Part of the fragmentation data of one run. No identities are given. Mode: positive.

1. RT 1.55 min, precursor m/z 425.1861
m/z	int [%]
107.0492	31
129.0314	2
157.0473	23
185.0424	5
309.0942	3
319.1019	2
425.1809	100

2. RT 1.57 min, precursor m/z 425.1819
m/z	int [%]
107.0492	79
129.0311	4
157.0474	58
185.0420	14
309.0939	8
319.1003	7
425.1832	100

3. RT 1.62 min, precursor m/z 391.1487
m/z	int [%]
149.0236	12
152.9806	1
179.0546	2
204.0632	15
206.0423	22
220.0581	4
221.0649	10
288.1798	14
299.0996	1
331.1245	4
359.1230	2
373.0755	1
373.1370	8
391.1483	100

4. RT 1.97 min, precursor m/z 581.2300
m/z	int [%]
178.1355	4
301.0730	56
302.0756	24
303.0706	33
303.1414	100
449.6690	4
463.6811	5

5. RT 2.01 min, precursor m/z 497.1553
m/z	int [%]
175.0645	8
217.0748	14
219.0182	20
237.0284	22
259.0859	9
317.1132	7
319.1070	58
337.1172	41
451.1493	100

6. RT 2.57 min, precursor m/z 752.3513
m/z	int [%]
138.0916	34
191.1176	15
209.1289	40
249.1239	8
355.1294	21
367.1283	12
387.1542	3
531.2245	49
563.2501	100
595.2775	6

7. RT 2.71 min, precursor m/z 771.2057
m/z	int [%]
145.0287	24
177.0548	100
182.0814	9
194.0823	10
212.0922	9
283.0600	20
313.0703	36
337.0707	15
341.1147	4
367.0813	6
371.1256	7
373.1398	6
379.0819	8
415.1047	9
433.1134	7

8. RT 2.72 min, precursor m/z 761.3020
m/z	int [%]
148.0370	7
162.0528	3
179.0555	100
180.0633	15
248.0896	70
379.1270	6
380.1348	15
405.1638	10
761.3020	19

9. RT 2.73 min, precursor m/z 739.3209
m/z	int [%]
172.0396	3
182.0813	4
204.0659	24
226.1078	100
333.1450	14
351.1570	3

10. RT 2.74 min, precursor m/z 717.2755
m/z	int [%]
179.0560	10
180.0632	16
375.0964	13
484.1848	9
488.1747	6
500.1779	8
502.1916	10
528.1742	100
560.1995	15
685.2491	21
717.2745	71

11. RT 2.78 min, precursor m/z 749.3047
m/z	int [%]
179.0560	3
331.1050	19
349.1167	11
359.0990	3
363.1320	4
375.0948	6
391.1283	5
469.1628	5
484.1861	13
500.1801	10
502.1953	42
516.2128	12
528.1746	100
534.2238	33
560.1105	13
560.1987	68
592.2273	40
685.2443	15
717.2776	26
749.3008	27

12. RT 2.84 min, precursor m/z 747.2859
m/z	int [%]
179.0554	19
234.0737	4
317.0902	16
361.0804	100
393.1075	10
473.1563	3
518.1526	3
527.1651	4
558.1698	4
590.1823	40
683.2289	5
715.2546	15
747.2866	60

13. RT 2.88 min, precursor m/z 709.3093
m/z	int [%]
166.0865	5
204.0656	3
339.1345	13
355.1299	7
367.1293	13
399.1565	5
488.1836	3
520.2097	17
552.2349	100

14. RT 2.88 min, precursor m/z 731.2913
m/z	int [%]
339.1362	3
367.1284	3
389.1118	8
466.1720	3
470.2074	4
483.1746	6
484.1855	20
498.2015	13
500.1800	3
502.1940	10
514.1937	16
516.2112	9
528.1760	21
542.1902	100
543.1957	10
574.2166	84
699.2704	11
731.2900	74

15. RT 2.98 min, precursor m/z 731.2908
m/z	int [%]
180.0634	5
188.0684	3
317.0898	4
331.1062	5
335.1007	5
339.1342	7
345.1212	5
351.1318	12
361.0790	3
361.1172	3
367.1297	6
376.1040	4
377.1118	4
389.1112	9
455.1813	6
466.1751	3
470.2075	6
483.1771	9
484.1844	8
488.2170	3
498.2009	19
514.1950	20
516.2109	80
528.1737	3
542.1902	100
574.2163	45
699.2647	32
731.2907	23

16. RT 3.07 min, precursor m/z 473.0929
m/z	int [%]
98.9843	100
174.9923	20
176.9892	18
252.9974	17
311.0392	4

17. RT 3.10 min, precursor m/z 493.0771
m/z	int [%]
196.9740	8
243.0835	7
255.0162	31
271.9290	5
272.9818	25
291.3282	5
346.0970	5
352.6575	5
417.0667	21
493.0774	100

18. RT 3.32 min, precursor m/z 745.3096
m/z	int [%]
129.9581	4
179.0553	100
180.0640	7
248.0891	69
292.1000	5
341.1094	6
364.1418	7
372.1297	17
379.1281	7
380.1372	6
454.1377	7
509.8873	5
509.9645	4
541.8969	5
556.2057	78
588.2321	61
745.3072	38

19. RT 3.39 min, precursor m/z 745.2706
m/z	int [%]
235.7496	5
269.0897	6
302.1001	22
314.0634	31
329.0887	34
341.1097	11
371.1209	10
372.1307	10
379.1267	30
380.1347	17
407.8078	6
472.7909	6
542.1552	21
574.1806	100
588.1974	42
589.2031	10
745.2668	69

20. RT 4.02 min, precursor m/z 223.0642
m/z	int [%]
164.0815	3
183.2160	3
207.0321	4
209.0118	13
223.0638	100

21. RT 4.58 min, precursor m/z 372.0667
m/z	int [%]
98.9843	100
174.9922	31
251.0004	17
327.0082	5

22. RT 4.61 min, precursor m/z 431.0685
m/z	int [%]
91.0575	91
344.9767	100
415.0365	15

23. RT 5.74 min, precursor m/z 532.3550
m/z	int [%]
139.0754	6
167.0711	3
185.0805	4
195.0649	3
213.0760	48
263.0462	21
269.1393	10
319.1102	46
349.9048	3
375.1721	100
431.2338	35
487.2966	26
532.3584	18

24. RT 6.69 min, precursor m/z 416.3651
m/z	int [%]
122.0728	3
123.0805	3
150.0678	22
151.0756	100
152.0835	10
164.0835	4
177.0911	5
191.1069	28
416.3652	75

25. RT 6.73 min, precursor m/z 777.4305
m/z	int [%]
81.0703	6
88.9943	3
95.0857	4
99.0806	3
107.0855	5
113.0000	7
119.0854	3
121.1019	4
134.9818	4
157.1010	4
175.1480	5
179.1436	5
331.2633	41
387.2907	22
633.4062	3
665.4337	100
777.4302	29

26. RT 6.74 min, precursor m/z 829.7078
m/z	int [%]
85.1014	3
91.9089	4
92.0481	3
106.8562	3
151.0757	18
165.0912	6
167.0704	4
269.1193	5
271.1314	4
283.1340	6
285.1131	40
297.1123	8
299.1279	100
301.1425	5
550.4034	16
563.4098	27
565.4244	14
829.7110	40

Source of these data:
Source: Cucumis melo
MS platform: Q Exactive
Study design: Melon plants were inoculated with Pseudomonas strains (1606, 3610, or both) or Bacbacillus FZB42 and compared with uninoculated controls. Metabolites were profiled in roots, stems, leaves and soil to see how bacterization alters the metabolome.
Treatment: Pseudomonas 1606 and 3610 together
Material: leaf 4
Title: bacterized plants
